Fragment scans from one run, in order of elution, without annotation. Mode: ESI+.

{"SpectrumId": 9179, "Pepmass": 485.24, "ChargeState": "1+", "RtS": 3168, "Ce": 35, "mz_values": [159.10, 161.10, 189.16, 201.15, 207.16, 219.22, 237.16, 423.29, 449.23, 467.12], "intensity_values": [11, 15, 18, 21, 16, 32, 999, 10, 79, 17]}

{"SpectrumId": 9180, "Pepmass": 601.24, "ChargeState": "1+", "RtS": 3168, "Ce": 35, "mz_values": [191.10, 291.11, 352.87, 375.12, 392.98, 403.13, 421.08, 455.28, 485.32, 486.31, 547.08, 557.35, 564.98, 583.01], "intensity_values": [248, 82, 156, 402, 536, 678, 68, 138, 261, 115, 190, 598, 765, 999]}

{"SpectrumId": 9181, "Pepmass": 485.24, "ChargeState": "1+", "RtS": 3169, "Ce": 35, "mz_values": [159.07, 162.16, 189.19, 190.16, 202.00, 207.12, 219.10, 220.14, 237.14, 238.15, 424.24, 449.46, 450.29, 468.22], "intensity_values": [16, 20, 22, 18, 20, 21, 30, 47, 869, 999, 21, 32, 116, 22]}

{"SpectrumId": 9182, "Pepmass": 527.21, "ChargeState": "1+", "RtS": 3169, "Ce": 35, "mz_values": [243.11, 244.14, 261.08, 262.22, 348.22, 365.18, 366.15, 384.21, 425.34, 426.17, 483.41, 484.37, 509.29, 510.22], "intensity_values": [383, 349, 276, 279, 200, 225, 314, 207, 649, 999, 627, 436, 801, 760]}

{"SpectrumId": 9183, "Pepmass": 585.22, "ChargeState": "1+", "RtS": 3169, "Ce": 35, "mz_values": [371.12, 397.34, 415.10, 479.39, 481.30, 499.36, 523.23, 541.29, 542.35, 567.13], "intensity_values": [11, 14, 13, 45, 16, 51, 54, 999, 13, 57]}

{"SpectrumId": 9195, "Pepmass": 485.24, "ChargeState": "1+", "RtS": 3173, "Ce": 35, "mz_values": [161.01, 189.07, 201.08, 207.13, 219.19, 237.15, 423.16, 449.17, 467.16], "intensity_values": [12, 15, 20, 15, 43, 999, 11, 79, 21]}

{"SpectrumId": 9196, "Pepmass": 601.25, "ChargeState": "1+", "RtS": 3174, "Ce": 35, "mz_values": [191.11, 209.11, 291.13, 352.93, 375.05, 393.00, 403.20, 439.04, 485.23, 486.17, 547.05, 557.24, 565.10, 582.95], "intensity_values": [238, 99, 99, 125, 407, 466, 605, 79, 263, 111, 154, 331, 712, 999]}

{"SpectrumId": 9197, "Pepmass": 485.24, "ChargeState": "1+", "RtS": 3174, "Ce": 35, "mz_values": [161.22, 189.13, 190.20, 201.05, 202.20, 207.14, 219.13, 220.26, 237.16, 238.19, 424.20, 449.20, 450.28, 468.12], "intensity_values": [22, 26, 25, 17, 20, 12, 26, 33, 828, 999, 22, 17, 115, 31]}

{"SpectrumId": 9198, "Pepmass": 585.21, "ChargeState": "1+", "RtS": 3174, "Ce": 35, "mz_values": [379.13, 397.28, 415.20, 479.35, 481.28, 499.34, 523.32, 525.38, 541.27, 566.46, 567.33], "intensity_values": [12, 10, 10, 36, 19, 43, 52, 11, 999, 48, 55]}

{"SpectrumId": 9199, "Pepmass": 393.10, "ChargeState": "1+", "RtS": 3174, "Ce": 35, "mz_values": [148.97, 150.03, 154.87, 213.18, 230.86, 278.92, 291.08, 331.26, 333.18, 343.08, 347.06, 356.93, 374.60, 375.29], "intensity_values": [66, 70, 69, 99, 66, 62, 394, 88, 77, 88, 61, 58, 325, 999]}

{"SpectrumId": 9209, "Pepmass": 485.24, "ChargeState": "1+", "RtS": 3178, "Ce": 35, "mz_values": [161.05, 189.22, 202.10, 208.18, 219.23, 220.23, 237.14, 238.13, 323.17, 406.17, 423.92, 442.31, 450.17, 467.71], "intensity_values": [16, 20, 23, 35, 28, 47, 775, 999, 13, 13, 29, 18, 117, 51]}

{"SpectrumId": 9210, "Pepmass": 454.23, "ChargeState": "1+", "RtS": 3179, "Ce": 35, "mz_values": [171.12, 177.07, 188.88, 217.09, 248.12, 286.02, 291.34, 292.17, 369.32, 395.17, 401.03, 418.77, 419.62, 436.19], "intensity_values": [649, 58, 928, 49, 45, 72, 47, 67, 46, 67, 217, 999, 118, 535]}

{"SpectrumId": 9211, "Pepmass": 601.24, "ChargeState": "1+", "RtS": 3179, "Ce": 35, "mz_values": [191.04, 209.15, 291.06, 352.79, 375.07, 393.12, 403.12, 484.97, 486.06, 515.15, 547.06, 557.23, 565.03, 582.95], "intensity_values": [225, 205, 99, 88, 374, 527, 423, 79, 87, 78, 122, 353, 549, 999]}

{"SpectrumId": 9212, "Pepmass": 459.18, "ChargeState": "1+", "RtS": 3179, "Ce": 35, "mz_values": [211.18, 270.96, 355.29, 373.34, 397.39, 415.24, 440.99], "intensity_values": [30, 20, 14, 69, 21, 999, 12]}

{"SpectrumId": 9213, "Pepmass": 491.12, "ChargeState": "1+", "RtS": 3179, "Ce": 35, "mz_values": [199.25, 271.09, 327.33, 329.11, 369.16, 396.25, 405.13, 414.38, 415.32, 426.34, 429.27, 447.08, 454.64, 473.18], "intensity_values": [40, 58, 57, 50, 43, 50, 270, 264, 50, 70, 49, 999, 39, 109]}

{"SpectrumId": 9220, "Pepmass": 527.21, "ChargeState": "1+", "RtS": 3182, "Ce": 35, "mz_values": [243.15, 261.21, 279.15, 321.03, 347.13, 365.24, 383.21, 425.10, 441.34, 465.28, 483.30, 491.23, 508.69, 509.31], "intensity_values": [253, 209, 54, 52, 106, 279, 148, 671, 122, 59, 587, 84, 103, 999]}

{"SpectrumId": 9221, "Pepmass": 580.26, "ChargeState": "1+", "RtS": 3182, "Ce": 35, "mz_values": [375.14, 393.12, 410.74, 425.15, 453.21, 519.46, 527.17, 535.31, 536.33, 539.08, 544.51, 545.19, 561.77, 562.98], "intensity_values": [121, 286, 80, 39, 50, 45, 999, 148, 94, 61, 83, 307, 74, 440]}

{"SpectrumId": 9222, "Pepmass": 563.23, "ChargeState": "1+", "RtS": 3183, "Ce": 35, "mz_values": [247.12, 309.34, 374.93, 393.18, 401.19, 410.44, 433.22, 458.42, 489.31, 501.32, 517.13, 527.12, 544.33, 545.29], "intensity_values": [61, 90, 64, 159, 72, 68, 226, 95, 60, 150, 107, 999, 202, 839]}

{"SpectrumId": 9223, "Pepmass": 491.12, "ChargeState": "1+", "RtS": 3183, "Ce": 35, "mz_values": [218.08, 329.03, 401.06, 405.21, 410.77, 413.16, 414.32, 415.36, 417.25, 427.27, 447.22, 455.31, 472.66, 473.47], "intensity_values": [43, 43, 56, 220, 40, 78, 341, 270, 75, 42, 999, 40, 202, 149]}

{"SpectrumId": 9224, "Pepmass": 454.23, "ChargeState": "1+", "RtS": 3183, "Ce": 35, "mz_values": [144.22, 170.98, 188.95, 292.25, 352.26, 378.21, 394.39, 401.00, 411.43, 417.80, 418.41, 419.12, 436.39, 440.38], "intensity_values": [186, 505, 841, 258, 273, 225, 339, 238, 143, 310, 289, 762, 999, 162]}

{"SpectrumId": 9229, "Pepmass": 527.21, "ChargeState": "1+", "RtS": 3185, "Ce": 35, "mz_values": [201.13, 243.11, 261.18, 321.14, 347.16, 365.11, 383.21, 407.19, 425.16, 482.48, 483.34, 491.19, 508.66, 509.38], "intensity_values": [59, 337, 409, 57, 292, 486, 356, 65, 999, 74, 309, 212, 137, 818]}

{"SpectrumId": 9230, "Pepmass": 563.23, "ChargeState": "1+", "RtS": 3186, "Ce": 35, "mz_values": [204.28, 347.28, 365.24, 375.05, 392.89, 410.86, 422.38, 424.84, 433.11, 501.32, 508.77, 527.11, 545.03, 546.00], "intensity_values": [32, 65, 39, 78, 198, 40, 55, 83, 103, 63, 31, 999, 747, 38]}

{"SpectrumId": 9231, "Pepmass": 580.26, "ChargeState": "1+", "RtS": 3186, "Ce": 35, "mz_values": [375.01, 393.04, 408.92, 411.01, 425.06, 509.23, 527.07, 535.36, 536.27, 539.14, 544.50, 545.23, 562.46, 563.11], "intensity_values": [141, 201, 54, 92, 46, 28, 999, 190, 55, 28, 57, 297, 203, 338]}

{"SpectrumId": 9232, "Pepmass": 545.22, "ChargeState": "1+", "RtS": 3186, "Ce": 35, "mz_values": [212.94, 231.04, 248.89, 273.10, 290.99, 357.09, 365.26, 373.06, 375.04, 383.04, 393.04, 443.14, 501.34, 527.11], "intensity_values": [137, 143, 90, 110, 190, 132, 43, 43, 195, 58, 112, 999, 48, 386]}

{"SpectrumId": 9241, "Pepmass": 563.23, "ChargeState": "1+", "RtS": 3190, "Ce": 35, "mz_values": [329.34, 365.17, 375.10, 393.02, 409.13, 410.48, 425.23, 491.07, 501.21, 509.27, 526.59, 527.25, 544.39, 545.14], "intensity_values": [23, 36, 83, 136, 23, 29, 42, 17, 56, 55, 103, 999, 66, 686]}

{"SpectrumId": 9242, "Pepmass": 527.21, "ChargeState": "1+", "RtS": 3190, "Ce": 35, "mz_values": [215.15, 243.02, 261.17, 321.20, 329.29, 347.18, 365.11, 383.13, 407.13, 425.15, 465.32, 483.30, 491.16, 509.15], "intensity_values": [32, 300, 313, 31, 33, 183, 345, 359, 63, 999, 31, 101, 157, 609]}

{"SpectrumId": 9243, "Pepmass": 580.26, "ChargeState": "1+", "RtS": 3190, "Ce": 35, "mz_values": [365.11, 375.04, 383.13, 392.95, 408.99, 410.38, 411.01, 425.19, 509.11, 527.11, 535.23, 545.00, 562.29, 563.02], "intensity_values": [24, 109, 19, 264, 49, 42, 59, 51, 42, 999, 24, 393, 83, 496]}

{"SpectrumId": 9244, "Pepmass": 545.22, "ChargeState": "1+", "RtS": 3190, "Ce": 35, "mz_values": [213.01, 231.05, 249.02, 261.17, 273.09, 291.01, 357.06, 365.16, 373.13, 374.97, 393.02, 400.97, 443.11, 527.12], "intensity_values": [119, 163, 105, 28, 71, 177, 107, 41, 29, 194, 98, 40, 999, 311]}

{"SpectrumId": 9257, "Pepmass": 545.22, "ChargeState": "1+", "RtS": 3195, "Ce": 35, "mz_values": [212.96, 230.96, 243.18, 249.04, 273.04, 290.96, 356.97, 365.22, 375.02, 383.07, 392.90, 443.13, 509.10, 527.20], "intensity_values": [127, 129, 29, 79, 55, 187, 114, 40, 195, 37, 96, 999, 39, 316]}

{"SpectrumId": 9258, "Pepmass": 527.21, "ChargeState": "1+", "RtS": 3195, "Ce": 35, "mz_values": [243.11, 244.12, 261.16, 262.11, 348.21, 365.07, 366.20, 383.14, 384.25, 425.24, 426.23, 492.19, 509.40, 510.33], "intensity_values": [160, 329, 178, 318, 184, 206, 312, 128, 305, 386, 999, 217, 307, 717]}

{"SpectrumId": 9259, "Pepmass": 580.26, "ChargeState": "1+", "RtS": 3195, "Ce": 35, "mz_values": [375.01, 393.05, 408.98, 410.56, 411.28, 419.41, 527.04, 528.05, 535.60, 544.50, 545.18, 562.12, 562.85, 563.49], "intensity_values": [68, 204, 65, 65, 21, 36, 772, 72, 25, 81, 457, 109, 999, 36]}

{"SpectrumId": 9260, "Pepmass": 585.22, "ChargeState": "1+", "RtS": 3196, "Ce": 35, "mz_values": [371.09, 379.17, 415.21, 439.35, 479.29, 481.26, 499.28, 523.30, 541.27, 567.33], "intensity_values": [13, 14, 15, 11, 50, 23, 56, 49, 999, 51]}

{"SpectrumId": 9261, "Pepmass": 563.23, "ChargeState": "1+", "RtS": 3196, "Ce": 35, "mz_values": [258.28, 314.09, 365.18, 419.07, 477.40, 501.40, 502.62, 509.42, 519.44, 527.13, 528.11, 545.16, 546.26, 547.23], "intensity_values": [87, 121, 114, 91, 103, 590, 114, 114, 120, 714, 160, 999, 233, 146]}

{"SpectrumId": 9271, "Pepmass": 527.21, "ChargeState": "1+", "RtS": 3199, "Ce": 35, "mz_values": [243.09, 244.09, 261.09, 262.08, 348.22, 365.13, 366.20, 383.12, 384.24, 425.12, 426.17, 492.21, 509.33, 510.24], "intensity_values": [208, 224, 230, 269, 152, 189, 262, 211, 331, 463, 999, 145, 458, 526]}

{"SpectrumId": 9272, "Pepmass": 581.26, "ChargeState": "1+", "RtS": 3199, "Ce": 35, "mz_values": [374.80, 392.85, 394.20, 408.90, 410.88, 423.28, 509.29, 527.14, 528.30, 544.52, 545.16, 546.21, 562.81, 563.68], "intensity_values": [50, 194, 31, 75, 67, 33, 41, 745, 127, 71, 497, 53, 999, 110]}

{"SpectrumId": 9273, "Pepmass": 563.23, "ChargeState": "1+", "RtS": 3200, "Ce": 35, "mz_values": [374.97, 381.16, 401.08, 410.66, 419.43, 420.18, 501.38, 503.34, 519.31, 520.91, 527.10, 528.02, 545.14, 546.24], "intensity_values": [100, 100, 124, 127, 169, 110, 109, 197, 110, 111, 921, 104, 999, 170]}

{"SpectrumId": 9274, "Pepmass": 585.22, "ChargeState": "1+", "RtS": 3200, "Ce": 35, "mz_values": [371.16, 379.23, 415.18, 479.30, 481.30, 499.28, 523.34, 541.26, 542.18, 567.32], "intensity_values": [12, 10, 10, 34, 22, 44, 35, 999, 11, 39]}

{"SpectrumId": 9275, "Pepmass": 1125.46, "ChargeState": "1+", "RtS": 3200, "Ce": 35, "mz_values": [893.21, 1097.53], "intensity_values": [347, 999]}

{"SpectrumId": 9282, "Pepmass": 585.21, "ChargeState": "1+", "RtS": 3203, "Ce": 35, "mz_values": [379.35, 479.34, 481.33, 499.34, 523.31, 541.29, 567.21], "intensity_values": [10, 45, 24, 45, 44, 999, 44]}

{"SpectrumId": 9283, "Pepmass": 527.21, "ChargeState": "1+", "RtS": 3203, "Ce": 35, "mz_values": [243.05, 244.15, 261.08, 262.20, 348.21, 365.15, 366.22, 383.04, 384.22, 425.12, 426.13, 492.21, 509.23, 510.21], "intensity_values": [254, 189, 317, 211, 162, 178, 303, 238, 267, 545, 999, 207, 575, 663]}

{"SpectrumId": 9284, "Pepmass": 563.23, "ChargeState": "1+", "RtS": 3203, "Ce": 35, "mz_values": [179.29, 351.14, 401.38, 421.31, 500.62, 501.37, 502.51, 503.35, 519.17, 527.33, 528.26, 545.05, 546.56, 547.33], "intensity_values": [133, 115, 127, 258, 174, 405, 195, 375, 214, 723, 116, 999, 110, 175]}

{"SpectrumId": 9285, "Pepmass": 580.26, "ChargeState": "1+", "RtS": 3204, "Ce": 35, "mz_values": [392.97, 394.13, 408.92, 411.02, 419.26, 519.35, 527.12, 528.10, 544.54, 545.19, 546.18, 562.36, 563.02, 563.89], "intensity_values": [276, 49, 76, 125, 116, 72, 999, 184, 110, 408, 63, 452, 979, 143]}

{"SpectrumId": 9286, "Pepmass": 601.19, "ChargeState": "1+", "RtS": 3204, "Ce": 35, "mz_values": [387.21, 413.27, 425.35, 431.12, 455.32, 472.75, 485.24, 495.11, 497.18, 515.33, 539.41, 541.34, 557.29, 583.25], "intensity_values": [27, 79, 16, 17, 216, 19, 54, 15, 15, 131, 39, 16, 999, 107]}

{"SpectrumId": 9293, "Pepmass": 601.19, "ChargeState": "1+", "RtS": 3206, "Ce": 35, "mz_values": [208.97, 413.22, 431.13, 455.20, 457.19, 485.13, 486.30, 497.25, 515.23, 539.33, 541.15, 557.20, 582.30, 583.34], "intensity_values": [10, 74, 26, 216, 28, 26, 13, 32, 86, 37, 19, 999, 40, 170]}

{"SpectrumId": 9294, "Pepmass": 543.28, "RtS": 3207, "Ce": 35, "mz_values": [161.09, 189.13, 201.18, 207.15, 219.22, 237.13, 307.10, 399.29, 423.24, 481.27, 489.36, 499.44, 507.31, 525.17], "intensity_values": [14, 24, 20, 18, 22, 999, 16, 16, 52, 10, 11, 12, 103, 222]}

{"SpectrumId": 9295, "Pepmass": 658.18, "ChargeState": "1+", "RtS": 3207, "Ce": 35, "mz_values": [237.14, 424.09, 488.01, 495.94, 506.14, 510.14, 526.03, 543.29, 552.31, 573.11, 593.92, 595.73, 612.05, 639.99], "intensity_values": [185, 70, 196, 88, 185, 70, 89, 484, 307, 78, 202, 77, 999, 453]}

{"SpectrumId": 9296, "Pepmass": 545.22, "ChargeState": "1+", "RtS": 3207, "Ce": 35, "mz_values": [212.95, 231.09, 237.13, 238.23, 239.28, 291.05, 292.08, 375.04, 376.05, 393.01, 443.15, 444.24, 527.22, 528.30], "intensity_values": [122, 230, 280, 268, 188, 227, 100, 172, 171, 125, 887, 999, 343, 398]}

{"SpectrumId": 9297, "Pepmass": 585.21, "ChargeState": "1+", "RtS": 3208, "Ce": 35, "mz_values": [397.24, 415.17, 479.30, 481.29, 499.29, 500.26, 523.30, 524.34, 541.28, 542.30, 567.24, 568.28], "intensity_values": [11, 16, 37, 20, 44, 12, 42, 16, 999, 270, 43, 11]}

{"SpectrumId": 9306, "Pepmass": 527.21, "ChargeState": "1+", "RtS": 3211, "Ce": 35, "mz_values": [243.08, 261.07, 321.20, 329.12, 347.13, 365.17, 380.35, 383.19, 424.58, 425.19, 465.42, 483.41, 491.18, 509.15], "intensity_values": [394, 372, 61, 42, 191, 404, 50, 335, 50, 999, 41, 157, 196, 754]}

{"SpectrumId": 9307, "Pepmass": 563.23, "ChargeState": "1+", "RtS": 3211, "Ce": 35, "mz_values": [375.10, 382.98, 393.12, 415.05, 425.08, 500.24, 501.41, 503.38, 509.13, 518.55, 526.56, 527.19, 544.50, 545.24], "intensity_values": [77, 82, 282, 54, 110, 60, 184, 54, 81, 42, 216, 999, 194, 737]}

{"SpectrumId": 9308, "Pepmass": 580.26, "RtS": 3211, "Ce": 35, "mz_values": [331.18, 332.19, 375.04, 383.14, 391.01, 393.03, 408.75, 411.06, 509.14, 527.14, 544.51, 545.19, 562.83, 563.48], "intensity_values": [17, 26, 132, 21, 22, 198, 47, 58, 32, 999, 53, 291, 597, 46]}

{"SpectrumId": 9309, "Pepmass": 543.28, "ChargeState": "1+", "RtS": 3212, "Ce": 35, "mz_values": [161.03, 189.17, 201.09, 207.22, 219.16, 237.14, 306.96, 399.09, 423.26, 489.38, 499.24, 507.24, 525.15], "intensity_values": [11, 18, 20, 10, 23, 999, 19, 27, 43, 12, 11, 102, 210]}

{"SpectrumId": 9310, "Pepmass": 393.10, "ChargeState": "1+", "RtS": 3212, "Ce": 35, "mz_values": [148.97, 149.87, 155.02, 213.06, 230.96, 273.05, 279.09, 291.05, 305.31, 343.15, 347.02, 356.93, 374.53, 375.19], "intensity_values": [76, 62, 71, 85, 57, 113, 40, 447, 46, 43, 92, 144, 176, 999]}

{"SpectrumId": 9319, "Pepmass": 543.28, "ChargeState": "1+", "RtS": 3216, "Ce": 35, "mz_values": [161.15, 189.06, 201.10, 207.11, 219.09, 237.15, 306.93, 399.15, 423.21, 489.34, 507.18, 525.19], "intensity_values": [11, 18, 22, 16, 31, 999, 29, 20, 44, 11, 95, 204]}

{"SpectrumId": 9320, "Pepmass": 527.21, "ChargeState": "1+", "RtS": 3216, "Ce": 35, "mz_values": [201.02, 243.16, 261.04, 347.16, 365.19, 380.22, 383.14, 407.25, 425.12, 482.77, 483.45, 491.12, 508.76, 509.38], "intensity_values": [71, 477, 434, 219, 429, 101, 188, 78, 999, 72, 273, 126, 221, 725]}

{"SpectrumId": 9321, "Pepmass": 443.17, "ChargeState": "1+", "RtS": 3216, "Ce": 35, "mz_values": [217.24, 249.20, 267.23, 281.17, 301.07, 312.88, 321.03, 329.21, 339.09, 368.94, 378.99, 397.13, 399.32, 425.15], "intensity_values": [16, 49, 23, 58, 17, 19, 47, 19, 47, 13, 20, 13, 18, 999]}

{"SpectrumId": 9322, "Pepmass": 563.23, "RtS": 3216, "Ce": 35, "mz_values": [212.86, 275.07, 331.06, 375.05, 393.13, 401.08, 408.95, 415.31, 425.25, 491.01, 501.38, 509.08, 527.19, 545.04], "intensity_values": [47, 54, 87, 176, 421, 50, 70, 72, 47, 57, 74, 142, 858, 999]}

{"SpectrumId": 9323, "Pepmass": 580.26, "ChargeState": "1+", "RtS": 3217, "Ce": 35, "mz_values": [330.92, 347.22, 374.99, 383.07, 393.03, 408.29, 409.09, 410.62, 527.17, 536.42, 545.07, 561.22, 562.28, 563.03], "intensity_values": [49, 62, 165, 47, 286, 62, 62, 100, 999, 46, 430, 40, 124, 616]}

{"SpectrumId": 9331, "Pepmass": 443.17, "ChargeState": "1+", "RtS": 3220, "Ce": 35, "mz_values": [217.22, 249.22, 281.23, 321.08, 322.17, 339.18, 369.79, 397.20, 399.83, 425.20], "intensity_values": [15, 24, 17, 51, 18, 57, 14, 12, 15, 999]}

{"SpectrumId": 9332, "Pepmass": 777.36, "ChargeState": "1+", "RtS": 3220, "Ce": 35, "mz_values": [567.25, 578.32, 588.25, 606.35, 614.45, 701.33, 715.28, 716.30, 732.32, 733.27, 742.33, 749.37, 759.28, 760.33], "intensity_values": [12, 13, 15, 14, 12, 14, 11, 11, 35, 11, 111, 37, 404, 999]}

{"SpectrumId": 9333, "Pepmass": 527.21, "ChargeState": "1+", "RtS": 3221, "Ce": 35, "mz_values": [243.18, 261.19, 347.15, 365.19, 379.22, 380.30, 383.19, 398.19, 425.20, 465.34, 483.30, 491.17, 508.41, 509.26], "intensity_values": [248, 300, 129, 335, 117, 98, 186, 58, 650, 136, 669, 96, 165, 999]}

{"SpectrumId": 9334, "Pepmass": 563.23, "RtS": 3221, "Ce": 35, "mz_values": [177.15, 201.22, 207.25, 296.86, 374.96, 382.77, 393.05, 482.01, 501.28, 503.16, 509.25, 527.03, 544.62, 545.40], "intensity_values": [99, 80, 78, 123, 160, 72, 347, 87, 174, 77, 76, 999, 670, 224]}

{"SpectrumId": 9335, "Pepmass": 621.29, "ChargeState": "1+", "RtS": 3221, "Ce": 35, "mz_values": [174.99, 207.00, 225.12, 235.16, 253.15, 350.68, 368.51, 369.15, 397.24, 415.00, 535.23, 586.66, 603.03, 603.73], "intensity_values": [30, 999, 38, 97, 56, 29, 52, 292, 34, 24, 18, 15, 719, 17]}

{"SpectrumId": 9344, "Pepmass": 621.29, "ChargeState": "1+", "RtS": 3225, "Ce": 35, "mz_values": [175.03, 207.02, 225.01, 235.19, 253.11, 350.25, 351.07, 368.46, 369.06, 397.19, 585.34, 602.97], "intensity_values": [37, 999, 35, 76, 41, 18, 41, 66, 351, 20, 17, 626]}

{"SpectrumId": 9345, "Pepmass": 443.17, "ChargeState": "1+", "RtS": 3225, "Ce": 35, "mz_values": [217.16, 249.13, 281.18, 320.99, 339.22, 425.11], "intensity_values": [24, 21, 12, 60, 60, 999]}

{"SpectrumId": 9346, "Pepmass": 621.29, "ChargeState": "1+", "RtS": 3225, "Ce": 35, "mz_values": [175.09, 207.00, 208.00, 235.11, 236.11, 253.08, 254.24, 351.14, 368.27, 369.18, 370.11, 585.88, 603.54, 604.28], "intensity_values": [49, 999, 507, 78, 46, 87, 55, 62, 38, 374, 241, 41, 307, 813]}

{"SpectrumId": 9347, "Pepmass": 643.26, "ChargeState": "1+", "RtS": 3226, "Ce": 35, "mz_values": [231.05, 251.24, 375.12, 391.34, 393.07, 395.16, 481.03, 499.44, 581.29, 583.48, 599.38, 624.56, 625.33, 628.34], "intensity_values": [79, 439, 999, 59, 477, 57, 101, 64, 111, 69, 145, 64, 147, 201]}

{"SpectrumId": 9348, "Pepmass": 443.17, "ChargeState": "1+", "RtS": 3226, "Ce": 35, "mz_values": [250.15, 271.29, 280.39, 281.17, 322.03, 340.06, 341.30, 356.17, 369.92, 399.75, 401.15, 426.12], "intensity_values": [21, 11, 13, 14, 23, 21, 10, 12, 23, 22, 114, 999]}

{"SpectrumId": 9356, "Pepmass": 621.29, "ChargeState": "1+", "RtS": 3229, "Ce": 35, "mz_values": [174.99, 177.09, 207.02, 225.09, 235.17, 253.19, 351.07, 368.40, 369.05, 397.19, 415.20, 585.12, 602.42, 603.05], "intensity_values": [38, 12, 999, 35, 102, 49, 56, 83, 368, 16, 10, 21, 49, 628]}

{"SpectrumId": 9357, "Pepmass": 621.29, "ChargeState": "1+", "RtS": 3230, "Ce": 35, "mz_values": [206.98, 208.04, 225.07, 235.12, 236.17, 253.26, 351.25, 352.12, 369.10, 369.97, 493.09, 585.90, 603.41, 604.17], "intensity_values": [999, 365, 36, 61, 69, 45, 41, 27, 283, 264, 28, 24, 126, 885]}

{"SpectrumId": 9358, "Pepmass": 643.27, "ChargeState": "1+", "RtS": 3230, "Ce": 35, "mz_values": [251.20, 375.11, 392.98, 419.40, 437.26, 480.88, 499.12, 526.64, 557.07, 599.27, 613.53, 624.86, 628.33, 629.52], "intensity_values": [598, 999, 464, 258, 177, 120, 102, 93, 135, 208, 141, 179, 221, 140]}

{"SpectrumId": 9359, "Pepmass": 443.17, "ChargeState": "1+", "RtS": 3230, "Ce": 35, "mz_values": [250.10, 317.48, 319.78, 321.11, 322.27, 340.18, 369.76, 372.39, 383.06, 399.31, 401.30, 412.33, 421.70, 426.18], "intensity_values": [27, 14, 23, 18, 39, 38, 27, 15, 14, 17, 163, 19, 27, 999]}

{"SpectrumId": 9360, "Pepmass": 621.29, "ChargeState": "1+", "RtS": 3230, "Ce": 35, "mz_values": [207.03, 208.08, 209.14, 235.27, 236.22, 237.27, 317.07, 352.23, 369.33, 370.26, 371.16, 375.10, 579.25, 604.97], "intensity_values": [952, 640, 290, 114, 90, 69, 105, 88, 274, 295, 425, 60, 568, 999]}

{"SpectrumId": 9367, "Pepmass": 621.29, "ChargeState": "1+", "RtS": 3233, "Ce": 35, "mz_values": [174.98, 206.95, 208.06, 235.13, 236.13, 253.20, 351.05, 352.09, 369.07, 370.04, 586.30, 603.53, 604.17, 605.35], "intensity_values": [69, 995, 808, 108, 80, 69, 97, 68, 306, 267, 54, 139, 999, 45]}

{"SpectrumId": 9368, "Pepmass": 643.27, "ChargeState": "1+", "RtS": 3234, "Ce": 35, "mz_values": [251.26, 375.03, 393.12, 394.43, 419.32, 437.12, 481.03, 509.09, 520.52, 581.42, 599.26, 624.65, 625.71, 628.19], "intensity_values": [362, 979, 405, 193, 162, 169, 238, 300, 161, 439, 247, 228, 312, 999]}

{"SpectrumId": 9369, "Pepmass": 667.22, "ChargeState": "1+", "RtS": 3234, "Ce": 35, "mz_values": [311.17, 329.25, 411.28, 455.29, 473.21, 505.37, 523.28, 543.36, 565.30, 605.29, 606.25, 607.28, 621.03, 649.23], "intensity_values": [35, 28, 109, 23, 350, 48, 269, 41, 108, 999, 31, 330, 97, 159]}

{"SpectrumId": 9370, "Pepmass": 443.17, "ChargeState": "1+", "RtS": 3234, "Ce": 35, "mz_values": [178.08, 218.29, 238.09, 250.21, 285.18, 304.12, 316.46, 320.99, 322.31, 370.02, 401.35, 420.66, 423.79, 426.27], "intensity_values": [20, 32, 24, 24, 21, 46, 25, 25, 41, 42, 63, 43, 30, 999]}

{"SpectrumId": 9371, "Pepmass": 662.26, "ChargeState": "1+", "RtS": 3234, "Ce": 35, "mz_values": [303.13, 329.17, 415.09, 432.51, 433.19, 447.15, 450.88, 465.02, 567.41, 617.57, 618.34, 627.15, 644.03, 644.68], "intensity_values": [50, 41, 103, 50, 999, 132, 193, 73, 48, 39, 44, 64, 171, 288]}

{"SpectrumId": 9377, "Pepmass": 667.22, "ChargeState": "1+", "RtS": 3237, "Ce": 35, "mz_values": [311.17, 329.12, 371.24, 411.23, 473.21, 505.21, 523.27, 543.28, 565.29, 605.27, 606.27, 607.22, 621.02, 649.24], "intensity_values": [44, 25, 31, 129, 383, 42, 278, 42, 77, 999, 36, 346, 34, 199]}

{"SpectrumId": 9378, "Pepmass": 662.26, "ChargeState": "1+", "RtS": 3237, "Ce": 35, "mz_values": [271.05, 285.13, 303.12, 415.02, 433.11, 447.26, 450.93, 482.36, 608.98, 617.97, 626.56, 627.16, 644.05, 644.85], "intensity_values": [39, 45, 91, 74, 999, 74, 191, 42, 48, 48, 55, 84, 218, 300]}

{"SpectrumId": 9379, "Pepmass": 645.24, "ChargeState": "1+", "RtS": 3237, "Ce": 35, "mz_values": [379.44, 430.48, 433.00, 465.02, 474.59, 483.19, 541.48, 542.09, 565.64, 582.31, 601.31, 609.19, 627.20, 629.65], "intensity_values": [147, 178, 139, 169, 179, 249, 171, 168, 148, 174, 178, 167, 999, 427]}

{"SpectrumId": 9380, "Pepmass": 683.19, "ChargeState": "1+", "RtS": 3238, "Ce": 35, "mz_values": [342.91, 445.60, 489.11, 521.23, 539.29, 560.91, 581.09, 621.10, 622.33, 623.33, 639.53, 661.25, 664.70, 665.36], "intensity_values": [40, 35, 368, 114, 263, 36, 247, 999, 87, 493, 45, 34, 73, 284]}

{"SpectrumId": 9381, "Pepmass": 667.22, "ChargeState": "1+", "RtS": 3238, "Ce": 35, "mz_values": [311.07, 411.17, 473.19, 474.20, 505.24, 523.21, 524.25, 565.28, 605.31, 606.25, 607.28, 608.35, 649.29, 650.38], "intensity_values": [59, 136, 407, 97, 55, 304, 95, 101, 999, 376, 332, 142, 190, 67]}

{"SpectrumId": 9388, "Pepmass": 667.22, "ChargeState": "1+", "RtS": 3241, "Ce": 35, "mz_values": [311.19, 329.22, 371.14, 411.18, 473.17, 505.29, 523.31, 543.26, 545.34, 565.34, 605.28, 606.41, 607.30, 649.33], "intensity_values": [30, 22, 27, 90, 345, 41, 266, 36, 24, 89, 999, 24, 294, 169]}

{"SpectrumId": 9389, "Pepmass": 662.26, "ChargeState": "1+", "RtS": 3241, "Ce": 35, "mz_values": [270.91, 289.16, 303.09, 433.04, 447.19, 450.57, 451.17, 465.17, 482.61, 599.39, 609.16, 627.01, 643.46, 644.74], "intensity_values": [49, 49, 87, 999, 62, 91, 152, 36, 69, 46, 60, 190, 80, 537]}

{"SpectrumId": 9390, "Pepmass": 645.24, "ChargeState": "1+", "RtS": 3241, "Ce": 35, "mz_values": [379.16, 438.58, 465.31, 481.01, 483.23, 500.73, 541.59, 565.51, 583.29, 584.43, 601.38, 612.58, 626.96, 629.22], "intensity_values": [137, 299, 219, 157, 340, 243, 129, 179, 968, 224, 140, 137, 999, 166]}

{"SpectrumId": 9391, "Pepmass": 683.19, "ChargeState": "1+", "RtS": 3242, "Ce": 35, "mz_values": [375.67, 434.41, 489.23, 490.20, 494.56, 520.88, 538.06, 539.08, 581.23, 621.24, 623.15, 656.42, 664.30, 665.12], "intensity_values": [59, 52, 383, 33, 59, 120, 36, 207, 289, 999, 664, 32, 100, 215]}

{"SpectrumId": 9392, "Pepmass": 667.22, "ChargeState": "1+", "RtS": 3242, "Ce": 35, "mz_values": [411.20, 412.26, 473.22, 474.29, 505.28, 523.23, 524.36, 565.29, 605.30, 606.28, 607.29, 608.31, 649.31, 650.27], "intensity_values": [146, 57, 458, 106, 62, 298, 140, 110, 999, 574, 331, 150, 172, 113]}

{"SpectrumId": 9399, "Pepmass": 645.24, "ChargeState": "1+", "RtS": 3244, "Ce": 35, "mz_values": [353.07, 375.13, 465.34, 483.23, 499.21, 524.34, 583.32, 585.39, 599.27, 601.22, 626.76, 627.48, 629.25, 630.50], "intensity_values": [162, 348, 521, 220, 165, 130, 999, 187, 177, 309, 915, 560, 239, 141]}

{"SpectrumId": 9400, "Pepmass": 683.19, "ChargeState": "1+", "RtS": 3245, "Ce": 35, "mz_values": [375.35, 376.18, 377.33, 489.17, 493.25, 539.13, 581.18, 596.91, 621.21, 622.61, 623.24, 664.51, 665.31, 666.86], "intensity_values": [95, 57, 72, 585, 62, 218, 258, 55, 999, 278, 519, 123, 417, 86]}

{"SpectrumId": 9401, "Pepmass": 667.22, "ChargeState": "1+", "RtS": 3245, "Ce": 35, "mz_values": [311.15, 411.16, 473.21, 474.35, 505.24, 523.28, 524.37, 565.30, 605.29, 606.32, 607.28, 608.24, 649.30, 650.40], "intensity_values": [44, 132, 436, 104, 55, 279, 75, 91, 999, 401, 282, 158, 177, 76]}

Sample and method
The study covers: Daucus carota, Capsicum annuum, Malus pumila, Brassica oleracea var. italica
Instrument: LTQ-FT (Thermo Fisher Scientific)
Sample: organism: Citrus sinensis; isolate: KDRI2022_SE62_KP011; tissue: peeled fruit
Title: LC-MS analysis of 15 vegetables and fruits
